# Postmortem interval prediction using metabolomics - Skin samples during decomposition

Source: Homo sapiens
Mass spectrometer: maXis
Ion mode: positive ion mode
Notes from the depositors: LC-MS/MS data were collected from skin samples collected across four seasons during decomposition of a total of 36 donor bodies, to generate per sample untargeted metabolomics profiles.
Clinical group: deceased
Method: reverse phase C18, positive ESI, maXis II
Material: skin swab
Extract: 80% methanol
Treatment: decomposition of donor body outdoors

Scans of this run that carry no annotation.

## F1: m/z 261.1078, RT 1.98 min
261.109 / 100 | 259.098 / 3 | 247.002 / 3 | 240.065 / 4 | 225.111 / 4 | 217.078 / 3 | 215.120 / 3 | 185.081 / 2 | 175.083 / 2 | 165.053 / 4 | 163.036 / 4 | 153.093 / 6 | 147.045 / 4 | 132.106 / 4 | 129.116 / 4 | 106.030 / 3 | 86.105 / 3.

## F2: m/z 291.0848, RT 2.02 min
291.082 / 100 | 273.078 / 25 | 239.133 / 7 | 189.053 / 7 | 171.028 / 9 | 169.053 / 9 | 165.056 / 29 | 165.033 / 14 | 161.063 / 8 | 151.027 / 7 | 141.045 / 8 | 140.044 / 14 | 139.034 / 42 | 128.048 / 8 | 123.045 / 28 | 105.038 / 8 | 98.036 / 7 | 93.025 / 8.

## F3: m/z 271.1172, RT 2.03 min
271.118 / 100 | 255.181 / 3 | 237.155 / 3 | 228.110 / 14 | 226.092 / 9 | 226.020 / 8 | 219.143 / 3 | 212.075 / 6 | 212.050 / 4 | 207.067 / 3 | 202.095 / 3 | 201.006 / 3 | 199.112 / 7 | 194.090 / 4 | 185.077 / 3 | 185.052 / 3 | 140.037 / 5 | 138.995 / 4.

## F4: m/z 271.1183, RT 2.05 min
271.122 / 100 | 268.048 / 22 | 267.023 / 13 | 260.052 / 17 | 253.159 / 17 | 253.081 / 14 | 231.041 / 16 | 226.093 / 17 | 225.021 / 20 | 212.056 / 17 | 210.016 / 14 | 198.067 / 14 | 183.041 / 17 | 177.086 / 16 | 174.991 / 13 | 151.069 / 20 | 149.059 / 18 | 98.034 / 13.

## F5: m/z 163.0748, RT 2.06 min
163.078 / 100 | 137.103 / 7 | 125.040 / 8 | 116.108 / 7 | 105.034 / 58 | 104.996 / 7.

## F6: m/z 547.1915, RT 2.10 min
435.127 / 9 | 338.111 / 21 | 337.103 / 100 | 303.083 / 35 | 234.084 / 5 | 233.077 / 13.

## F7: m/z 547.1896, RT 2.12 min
338.107 / 18 | 337.103 / 100 | 303.080 / 7 | 233.078 / 11.

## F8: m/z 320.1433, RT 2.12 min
320.140 / 96 | 318.165 / 33 | 304.129 / 47 | 303.143 / 26 | 303.107 / 44 | 302.139 / 23 | 292.150 / 42 | 291.159 / 21 | 283.161 / 30 | 282.121 / 39 | 261.134 / 100 | 261.085 / 50 | 233.060 / 48 | 233.033 / 39 | 219.033 / 51 | 215.004 / 51 | 203.106 / 48 | 145.088 / 63.

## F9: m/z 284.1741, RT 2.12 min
280.076 / 43 | 269.134 / 50 | 267.140 / 47 | 267.000 / 70 | 265.247 / 100 | 265.220 / 48 | 258.052 / 45 | 253.055 / 42 | 249.109 / 43 | 247.253 / 38 | 235.047 / 73 | 191.112 / 43 | 166.062 / 43 | 163.142 / 39 | 133.085 / 77 | 114.067 / 49 | 111.114 / 40 | 99.045 / 37.

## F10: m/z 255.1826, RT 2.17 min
255.182 / 100 | 239.132 / 22 | 238.113 / 11 | 237.101 / 27 | 221.116 / 11 | 219.056 / 12 | 196.076 / 19 | 183.061 / 11 | 177.165 / 12 | 165.965 / 12 | 164.055 / 10 | 163.075 / 12 | 156.073 / 16 | 149.064 / 11 | 138.063 / 10 | 123.121 / 13 | 112.083 / 11 | 111.080 / 12.

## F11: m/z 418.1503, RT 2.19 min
304.089 / 49 | 303.087 / 100 | 300.087 / 7 | 283.145 / 8 | 233.077 / 30 | 223.092 / 13 | 221.075 / 14 | 216.085 / 8 | 206.096 / 11 | 183.105 / 10 | 181.055 / 8 | 173.067 / 7 | 163.041 / 7 | 151.105 / 9 | 151.040 / 13 | 149.062 / 7 | 148.052 / 8 | 123.046 / 11.

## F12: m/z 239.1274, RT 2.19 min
239.125 / 89 | 229.010 / 12 | 223.122 / 14 | 223.096 / 12 | 218.039 / 19 | 193.035 / 18 | 192.073 / 13 | 181.050 / 13 | 179.106 / 12 | 176.087 / 13 | 175.001 / 15 | 174.042 / 14 | 164.081 / 15 | 163.073 / 100 | 163.047 / 19 | 161.087 / 12 | 106.044 / 17 | 105.015 / 19.

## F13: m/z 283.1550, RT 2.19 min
281.155 / 100 | 265.253 / 60 | 264.093 / 57 | 261.047 / 78 | 247.782 / 66 | 245.215 / 55 | 243.230 / 59 | 239.156 / 98 | 193.131 / 60 | 191.108 / 77 | 185.101 / 62 | 164.079 / 63 | 161.998 / 92 | 149.055 / 57 | 143.113 / 61 | 137.132 / 57 | 129.090 / 66 | 89.059 / 91.

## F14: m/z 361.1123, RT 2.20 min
359.146 / 8 | 343.093 / 12 | 272.988 / 8 | 270.087 / 10 | 267.060 / 8 | 259.050 / 10 | 219.099 / 9 | 209.085 / 15 | 208.102 / 25 | 208.011 / 12 | 185.049 / 8 | 181.049 / 52 | 165.005 / 8 | 164.079 / 24 | 164.032 / 11 | 163.075 / 100 | 163.046 / 21 | 141.095 / 12.

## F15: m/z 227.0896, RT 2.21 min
227.089 / 100 | 218.077 / 5 | 211.076 / 4 | 211.049 / 4 | 210.085 / 6 | 209.149 / 8 | 209.101 / 7 | 209.041 / 5 | 197.120 / 4 | 177.055 / 3 | 165.096 / 8 | 153.074 / 4 | 153.022 / 4 | 149.064 / 4 | 133.070 / 3 | 127.106 / 3 | 125.053 / 5 | 99.051 / 5.

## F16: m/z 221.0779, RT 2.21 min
215.016 / 73 | 207.069 / 61 | 207.042 / 69 | 205.131 / 100 | 205.103 / 63 | 201.044 / 76 | 197.008 / 87 | 184.078 / 66 | 177.043 / 69 | 157.099 / 60 | 139.113 / 75 | 136.111 / 70 | 136.030 / 39 | 99.076 / 88 | 98.978 / 82.

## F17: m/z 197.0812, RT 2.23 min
197.077 / 100 | 182.062 / 13 | 181.082 / 16 | 181.051 / 14 | 179.075 / 30 | 178.078 / 10 | 165.061 / 10 | 161.087 / 10 | 155.064 / 11 | 152.045 / 10 | 151.042 / 35 | 150.997 / 10 | 137.096 / 12 | 125.057 / 21 | 123.125 / 12 | 111.084 / 10 | 99.047 / 16 | 93.041 / 16.

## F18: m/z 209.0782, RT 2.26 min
209.076 / 100 | 194.058 / 7 | 192.051 / 10 | 191.126 / 13 | 190.127 / 7 | 179.018 / 7 | 166.056 / 9 | 149.060 / 16 | 105.030 / 11 | 93.028 / 7.

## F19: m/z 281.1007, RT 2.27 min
281.105 / 84 | 279.127 / 88 | 277.067 / 65 | 265.259 / 55 | 263.255 / 59 | 263.088 / 63 | 259.001 / 47 | 251.087 / 54 | 224.030 / 49 | 223.097 / 51 | 215.055 / 52 | 213.201 / 49 | 187.073 / 72 | 183.067 / 100 | 175.082 / 48 | 99.022 / 60 | 89.064 / 67 | 85.072 / 58.

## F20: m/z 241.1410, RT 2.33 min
241.141 / 100 | 224.143 / 5 | 224.071 / 4 | 223.165 / 3 | 222.150 / 4 | 206.812 / 5 | 205.143 / 3 | 205.120 / 3 | 205.083 / 5 | 195.150 / 4 | 182.089 / 4 | 177.052 / 4 | 166.089 / 4 | 151.090 / 3 | 133.101 / 4 | 99.931 / 4 | 99.048 / 4 | 96.048 / 4.

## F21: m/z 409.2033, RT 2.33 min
409.200 / 100 | 407.181 / 14 | 407.013 / 5 | 391.186 / 16 | 391.049 / 5 | 389.103 / 6 | 363.251 / 5 | 348.158 / 5 | 339.214 / 12 | 290.010 / 6 | 285.059 / 5 | 285.033 / 4 | 281.854 / 5 | 266.147 / 5 | 233.053 / 5 | 228.057 / 5 | 181.048 / 4 | 114.089 / 6.

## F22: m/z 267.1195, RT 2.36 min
267.119 / 100 | 265.242 / 9 | 265.167 / 7 | 265.140 / 11 | 251.122 / 10 | 250.103 / 16 | 249.114 / 49 | 243.101 / 8 | 231.107 / 6 | 223.058 / 7 | 219.106 / 7 | 217.068 / 8 | 187.075 / 6 | 167.121 / 7 | 167.100 / 7 | 159.073 / 10 | 121.098 / 7 | 91.026 / 6.

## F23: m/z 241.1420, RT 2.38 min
241.139 / 100 | 223.121 / 9 | 223.077 / 9 | 217.011 / 10 | 207.127 / 11 | 207.081 / 14 | 182.122 / 10 | 182.081 / 9 | 181.088 / 12 | 171.059 / 9 | 165.129 / 24 | 165.086 / 13 | 164.081 / 20 | 114.095 / 9 | 113.964 / 10 | 105.032 / 22 | 93.065 / 16 | 91.058 / 9.

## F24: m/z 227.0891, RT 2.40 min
227.085 / 100 | 212.096 / 19 | 211.132 / 16 | 211.099 / 30 | 211.080 / 14 | 210.134 / 12 | 199.100 / 13 | 191.129 / 12 | 191.110 / 23 | 185.070 / 10 | 182.153 / 69 | 181.036 / 14 | 173.082 / 11 | 163.102 / 11 | 149.064 / 37 | 133.108 / 11 | 123.061 / 12 | 89.082 / 10.

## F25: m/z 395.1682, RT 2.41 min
393.207 / 100 | 209.079 / 35.

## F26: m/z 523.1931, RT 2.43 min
520.204 / 10 | 463.159 / 10 | 371.159 / 9 | 365.124 / 9 | 339.120 / 9 | 338.103 / 13 | 337.092 / 100 | 307.101 / 15 | 284.115 / 9 | 283.155 / 39 | 270.118 / 10 | 263.017 / 10 | 261.117 / 11 | 261.061 / 11 | 246.159 / 9 | 229.112 / 10 | 150.967 / 9 | 147.127 / 9.

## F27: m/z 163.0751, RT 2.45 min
163.078 / 100 | 106.038 / 7 | 106.022 / 7 | 105.033 / 40 | 105.010 / 14.

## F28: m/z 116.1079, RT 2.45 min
116.431 / 5 | 116.108 / 100 | 116.074 / 9 | 115.077 / 18.

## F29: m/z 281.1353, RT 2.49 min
281.135 / 100 | 265.144 / 27 | 264.072 / 4 | 262.148 / 6 | 221.010 / 4 | 185.148 / 5 | 170.986 / 5 | 167.046 / 5 | 165.094 / 4 | 160.993 / 4 | 135.114 / 4 | 128.108 / 4 | 123.125 / 5 | 121.073 / 5 | 109.026 / 4 | 107.086 / 4 | 105.068 / 4 | 97.104 / 4.

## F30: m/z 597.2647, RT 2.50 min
366.140 / 4 | 365.137 / 11 | 338.099 / 7 | 338.032 / 4 | 337.105 / 26 | 284.156 / 17 | 283.149 / 100 | 282.139 / 6 | 281.135 / 32 | 281.062 / 6 | 265.137 / 11.

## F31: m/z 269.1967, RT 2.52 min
269.198 / 100 | 267.161 / 15 | 267.052 / 15 | 252.128 / 13 | 236.131 / 16 | 235.102 / 20 | 229.225 / 12 | 229.013 / 13 | 223.132 / 15 | 215.110 / 18 | 209.092 / 18 | 205.108 / 20 | 193.085 / 14 | 191.101 / 12 | 139.062 / 15 | 112.090 / 53 | 112.072 / 12 | 97.031 / 18.

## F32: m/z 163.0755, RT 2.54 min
147.046 / 29 | 145.088 / 35 | 107.136 / 5 | 105.035 / 100.

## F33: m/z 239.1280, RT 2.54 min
239.124 / 75 | 236.091 / 11 | 233.070 / 11 | 216.023 / 9 | 205.111 / 10 | 193.130 / 13 | 190.095 / 11 | 181.089 / 17 | 169.042 / 9 | 164.074 / 10 | 163.076 / 100 | 137.100 / 17 | 137.065 / 11 | 135.083 / 15 | 121.107 / 11 | 117.098 / 10 | 99.048 / 11 | 91.047 / 11.

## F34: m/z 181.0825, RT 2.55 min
181.083 / 100 | 165.096 / 22 | 163.109 / 6 | 159.942 / 12 | 159.066 / 17 | 155.106 / 10 | 154.083 / 7 | 123.082 / 13 | 121.100 / 16 | 107.086 / 9.

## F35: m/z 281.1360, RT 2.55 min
281.137 / 100 | 275.048 / 6 | 265.144 / 23 | 265.115 / 12 | 264.124 / 8 | 263.231 / 6 | 245.240 / 6 | 237.232 / 7 | 229.119 / 7 | 226.071 / 6 | 217.174 / 6 | 191.072 / 7 | 167.078 / 6 | 166.044 / 7 | 155.076 / 6 | 105.072 / 9 | 97.110 / 7 | 94.069 / 6.

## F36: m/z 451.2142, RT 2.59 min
451.215 / 100 | 449.231 / 4 | 435.192 / 4 | 421.201 / 11 | 421.140 / 5 | 395.165 / 4 | 394.213 / 5 | 293.136 / 4 | 291.152 / 4 | 281.131 / 4 | 279.120 / 5 | 267.160 / 7 | 240.123 / 4 | 235.089 / 4 | 233.074 / 5 | 209.090 / 4 | 173.067 / 9 | 167.070 / 6.

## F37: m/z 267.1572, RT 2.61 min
265.113 / 14 | 251.126 / 32 | 249.110 / 100 | 249.063 / 36 | 247.033 / 15 | 231.126 / 34 | 213.064 / 13 | 203.143 / 13 | 203.065 / 16 | 195.028 / 13 | 187.077 / 16 | 166.051 / 17 | 161.097 / 25 | 161.072 / 14 | 155.116 / 14 | 114.067 / 13 | 107.076 / 18 | 91.052 / 13.

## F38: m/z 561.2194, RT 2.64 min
405.158 / 12 | 401.162 / 5 | 389.163 / 6 | 388.133 / 27 | 388.091 / 7 | 388.059 / 7 | 387.134 / 100 | 387.078 / 15 | 365.129 / 10 | 337.093 / 11 | 311.097 / 5 | 261.108 / 5 | 251.092 / 4 | 249.065 / 35 | 231.054 / 12 | 213.041 / 14 | 195.033 / 7 | 167.072 / 6.

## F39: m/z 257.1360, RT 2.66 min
257.133 / 100 | 239.143 / 5 | 239.119 / 4 | 238.161 / 7 | 231.049 / 5 | 220.207 / 5 | 215.059 / 4 | 214.113 / 4 | 199.075 / 5 | 197.094 / 5 | 165.091 / 5 | 163.064 / 13 | 143.112 / 5 | 141.096 / 4 | 141.070 / 5 | 139.036 / 5 | 99.040 / 4 | 85.026 / 4.

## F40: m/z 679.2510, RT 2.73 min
367.146 / 4 | 366.138 / 24 | 365.136 / 100 | 365.052 / 7 | 338.107 / 8 | 337.105 / 52.

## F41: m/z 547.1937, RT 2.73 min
545.195 / 10 | 339.099 / 5 | 338.106 / 22 | 338.059 / 4 | 337.104 / 100 | 261.114 / 4 | 234.078 / 5 | 233.079 / 16 | 181.047 / 5.

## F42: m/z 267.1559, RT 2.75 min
267.154 / 100 | 265.138 / 5 | 251.195 / 3 | 250.114 / 6 | 250.051 / 3 | 249.155 / 9 | 249.112 / 22 | 248.131 / 4 | 238.120 / 3 | 233.120 / 3 | 221.110 / 3 | 191.076 / 3 | 177.168 / 4 | 173.083 / 4 | 169.074 / 3 | 137.059 / 3 | 126.096 / 3 | 121.969 / 3.

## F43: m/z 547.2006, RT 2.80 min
338.103 / 20 | 337.104 / 100 | 307.133 / 4 | 233.079 / 17.

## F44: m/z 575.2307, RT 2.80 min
573.197 / 9 | 367.135 / 5 | 366.141 / 18 | 366.111 / 8 | 365.139 / 100 | 365.010 / 5 | 360.102 / 4 | 338.109 / 15 | 337.161 / 6 | 337.102 / 55 | 323.145 / 5 | 265.138 / 8 | 265.095 / 5 | 262.118 / 6 | 261.109 / 35 | 233.086 / 15 | 231.074 / 7 | 165.047 / 5.

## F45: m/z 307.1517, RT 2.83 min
307.151 / 100 | 305.141 / 19 | 289.137 / 7 | 285.106 / 6 | 283.028 / 7 | 267.124 / 10 | 249.096 / 7 | 249.057 / 9 | 229.017 / 10 | 217.055 / 6 | 203.110 / 10 | 202.967 / 7 | 181.091 / 8 | 180.060 / 11 | 171.105 / 9 | 167.089 / 7 | 151.110 / 6 | 127.079 / 13.

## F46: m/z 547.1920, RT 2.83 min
545.198 / 22 | 503.293 / 4 | 338.110 / 12 | 337.103 / 100 | 337.019 / 5 | 327.206 / 5 | 261.105 / 6 | 249.112 / 5 | 239.152 / 5 | 233.076 / 16 | 221.136 / 5 | 177.112 / 15 | 133.088 / 19 | 133.062 / 4.

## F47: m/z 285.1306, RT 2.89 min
283.212 / 76 | 283.154 / 100 | 283.116 / 74 | 268.132 / 81 | 267.156 / 62 | 267.141 / 62 | 267.094 / 40 | 265.143 / 52 | 251.213 / 40 | 203.084 / 46 | 175.061 / 50 | 167.108 / 71 | 162.127 / 43 | 159.118 / 43 | 155.065 / 43 | 141.093 / 41 | 129.078 / 54 | 99.028 / 53.

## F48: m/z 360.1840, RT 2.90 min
360.189 / 51 | 358.257 / 12 | 342.192 / 14 | 288.136 / 12 | 283.188 / 12 | 256.156 / 13 | 235.060 / 13 | 231.098 / 18 | 202.087 / 17 | 193.088 / 13 | 188.120 / 22 | 173.097 / 14 | 164.071 / 27 | 163.110 / 12 | 163.077 / 100 | 157.063 / 17 | 105.038 / 48 | 99.080 / 13.

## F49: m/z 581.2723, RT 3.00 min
579.235 / 22 | 579.175 / 8 | 578.226 / 50 | 339.101 / 5 | 338.100 / 4 | 337.164 / 6 | 337.105 / 27 | 337.048 / 8 | 268.160 / 15 | 267.157 / 100 | 265.140 / 9.

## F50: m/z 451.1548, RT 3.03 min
451.155 / 100 | 449.215 / 9 | 449.186 / 10 | 448.094 / 6 | 419.151 / 6 | 350.227 / 8 | 292.109 / 12 | 291.115 / 22 | 277.094 / 6 | 222.073 / 6 | 215.017 / 8 | 191.134 / 6 | 167.021 / 6 | 126.032 / 5 | 114.096 / 7 | 109.067 / 9 | 99.046 / 5 | 84.084 / 7.

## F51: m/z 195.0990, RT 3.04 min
195.099 / 100 | 179.079 / 6 | 170.974 / 7 | 168.096 / 5 | 164.067 / 12 | 161.094 / 7 | 159.108 / 6 | 121.067 / 6 | 107.048 / 6 | 97.031 / 7.

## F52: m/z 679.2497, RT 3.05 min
367.175 / 6 | 366.139 / 26 | 365.136 / 100 | 338.104 / 6 | 337.106 / 56 | 133.086 / 5.

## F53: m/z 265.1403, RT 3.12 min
265.140 / 100 | 249.147 / 3 | 249.103 / 2 | 237.101 / 1 | 230.137 / 1 | 229.128 / 1 | 217.092 / 2 | 217.072 / 1 | 209.117 / 2 | 207.125 / 1 | 206.091 / 1 | 205.084 / 7 | 173.063 / 1 | 167.109 / 2 | 167.079 / 1 | 145.102 / 1 | 121.064 / 1 | 109.098 / 1.

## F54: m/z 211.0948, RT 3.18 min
211.092 / 100 | 193.157 / 12 | 193.096 / 6 | 192.118 / 6 | 189.031 / 6 | 179.126 / 6 | 166.117 / 6 | 155.039 / 5 | 150.043 / 8 | 149.062 / 92 | 149.032 / 7 | 147.119 / 8 | 146.097 / 5 | 135.051 / 5 | 121.067 / 8 | 112.046 / 5 | 110.053 / 7 | 105.032 / 25.

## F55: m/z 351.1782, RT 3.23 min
351.177 / 100 | 349.198 / 17 | 349.163 / 10 | 333.158 / 9 | 313.101 / 5 | 309.082 / 5 | 297.196 / 8 | 294.148 / 6 | 285.193 / 8 | 257.087 / 6 | 217.123 / 8 | 215.071 / 6 | 207.099 / 5 | 183.195 / 7 | 173.101 / 7 | 172.064 / 6 | 137.062 / 6 | 122.034 / 6.

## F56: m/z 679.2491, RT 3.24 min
367.210 / 5 | 367.130 / 5 | 366.134 / 31 | 365.199 / 11 | 365.134 / 100 | 363.152 / 7 | 351.201 / 4 | 338.109 / 9 | 337.101 / 48.

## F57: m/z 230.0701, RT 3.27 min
230.073 / 81 | 216.029 / 23 | 215.023 / 100 | 212.098 / 55 | 212.064 / 17 | 211.134 / 36 | 207.045 / 31 | 197.017 / 39 | 195.143 / 27 | 178.996 / 24 | 160.990 / 25 | 160.974 / 31 | 150.058 / 57 | 149.054 / 39 | 139.047 / 19 | 106.039 / 31 | 105.031 / 74 | 97.107 / 17.

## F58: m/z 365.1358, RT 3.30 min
365.135 / 100 | 363.199 / 4 | 363.155 / 2 | 349.224 / 1 | 349.183 / 3 | 348.212 / 3 | 330.211 / 2 | 307.214 / 2 | 306.206 / 8 | 306.171 / 2 | 304.231 / 1 | 303.040 / 2 | 288.197 / 4 | 243.092 / 2 | 195.099 / 8 | 195.054 / 2 | 183.094 / 2 | 105.069 / 2.

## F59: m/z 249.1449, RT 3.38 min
249.145 / 100 | 233.099 / 3 | 231.100 / 3 | 221.085 / 2 | 213.124 / 3 | 210.093 / 1 | 209.083 / 3 | 205.121 / 2 | 195.146 / 1 | 193.125 / 2 | 169.136 / 1 | 165.136 / 3 | 149.062 / 2 | 137.055 / 2 | 123.109 / 2 | 85.103 / 2.

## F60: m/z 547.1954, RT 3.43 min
338.106 / 17 | 337.104 / 100 | 335.190 / 7 | 233.082 / 14.

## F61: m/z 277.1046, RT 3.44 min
277.103 / 100 | 275.197 / 2 | 275.121 / 3 | 275.070 / 4 | 261.105 / 3 | 260.127 / 3 | 247.080 / 3 | 238.131 / 2 | 231.068 / 3 | 211.060 / 3 | 209.063 / 3 | 188.123 / 3 | 166.142 / 3 | 163.077 / 5 | 127.114 / 3 | 123.120 / 3 | 109.097 / 2 | 105.029 / 2.

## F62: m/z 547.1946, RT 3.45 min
339.112 / 5 | 338.106 / 21 | 337.105 / 100 | 233.075 / 18.

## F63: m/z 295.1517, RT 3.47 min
295.152 / 100 | 293.213 / 6 | 279.226 / 4 | 279.156 / 11 | 278.178 / 4 | 277.179 / 6 | 272.992 / 4 | 255.065 / 4 | 247.165 / 4 | 237.190 / 5 | 237.135 / 4 | 213.076 / 4 | 211.065 / 4 | 191.147 / 5 | 178.094 / 4 | 163.076 / 8 | 160.996 / 4 | 111.081 / 6.

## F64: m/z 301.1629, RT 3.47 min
299.186 / 16 | 287.152 / 13 | 284.166 / 14 | 284.135 / 16 | 283.159 / 40 | 283.129 / 29 | 281.166 / 41 | 265.163 / 20 | 259.042 / 16 | 239.146 / 13 | 227.127 / 17 | 187.108 / 14 | 145.066 / 15 | 125.091 / 21 | 107.050 / 100 | 107.027 / 24 | 107.002 / 14 | 99.014 / 16.

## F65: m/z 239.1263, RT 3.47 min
222.151 / 11 | 221.148 / 16 | 215.025 / 11 | 207.103 / 13 | 203.079 / 17 | 181.048 / 17 | 169.119 / 12 | 163.073 / 100 | 160.992 / 18 | 139.109 / 21 | 135.084 / 15 | 133.101 / 15 | 119.084 / 19 | 114.128 / 15 | 110.094 / 17 | 105.036 / 53 | 99.043 / 13 | 94.096 / 20.

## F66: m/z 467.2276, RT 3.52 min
465.221 / 100 | 448.248 / 47 | 427.039 / 48 | 331.190 / 45 | 295.158 / 59 | 279.155 / 46 | 267.156 / 68 | 267.096 / 49 | 263.121 / 64 | 263.064 / 55 | 251.122 / 65 | 249.158 / 52 | 235.091 / 46 | 226.116 / 61 | 225.118 / 57 | 225.074 / 64 | 212.165 / 54 | 203.070 / 50.

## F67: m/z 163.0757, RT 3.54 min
163.073 / 100 | 105.035 / 54 | 91.048 / 21 | 89.055 / 9.

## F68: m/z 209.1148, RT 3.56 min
209.115 / 100 | 193.160 / 4 | 191.150 / 8 | 181.091 / 4 | 175.110 / 4 | 169.129 / 6 | 165.087 / 4 | 151.157 / 3 | 151.110 / 5 | 150.065 / 4 | 149.058 / 40 | 133.104 / 4 | 109.104 / 5 | 109.055 / 5 | 107.034 / 5 | 105.034 / 16 | 85.103 / 5 | 85.063 / 4.

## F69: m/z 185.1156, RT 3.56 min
185.114 / 100 | 169.132 / 7 | 167.964 / 4 | 167.101 / 13 | 167.043 / 6 | 151.114 / 5 | 145.017 / 4 | 139.114 / 3 | 126.056 / 4 | 123.117 / 5 | 111.119 / 4 | 107.088 / 5 | 101.032 / 6 | 99.048 / 9 | 97.961 / 1 | 85.069 / 10 | 85.026 / 11 | 83.088 / 11.

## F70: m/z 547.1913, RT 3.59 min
545.341 / 4 | 339.113 / 4 | 338.102 / 19 | 337.103 / 100 | 233.073 / 10.

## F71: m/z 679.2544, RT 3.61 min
366.139 / 14 | 365.195 / 5 | 365.134 / 100 | 338.105 / 8 | 337.105 / 50.

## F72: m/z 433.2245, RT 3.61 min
433.228 / 96 | 431.201 / 86 | 417.283 / 47 | 396.238 / 52 | 361.207 / 44 | 361.180 / 77 | 357.273 / 49 | 307.159 / 61 | 299.166 / 42 | 234.069 / 64 | 233.084 / 49 | 233.064 / 100 | 185.131 / 56 | 175.088 / 43 | 173.102 / 47 | 147.082 / 43 | 131.051 / 63 | 89.057 / 42.

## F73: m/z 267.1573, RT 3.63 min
265.204 / 40 | 249.192 / 100 | 249.153 / 70 | 248.180 / 37 | 239.830 / 36 | 231.168 / 38 | 209.151 / 70 | 205.170 / 37 | 199.027 / 62 | 194.987 / 56 | 193.114 / 37 | 187.077 / 66 | 186.106 / 59 | 181.051 / 43 | 177.130 / 43 | 177.013 / 39 | 155.116 / 43 | 140.044 / 44.

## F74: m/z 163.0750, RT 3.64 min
131.046 / 15 | 107.032 / 24 | 105.037 / 100 | 105.016 / 33 | 98.103 / 22 | 83.070 / 21.
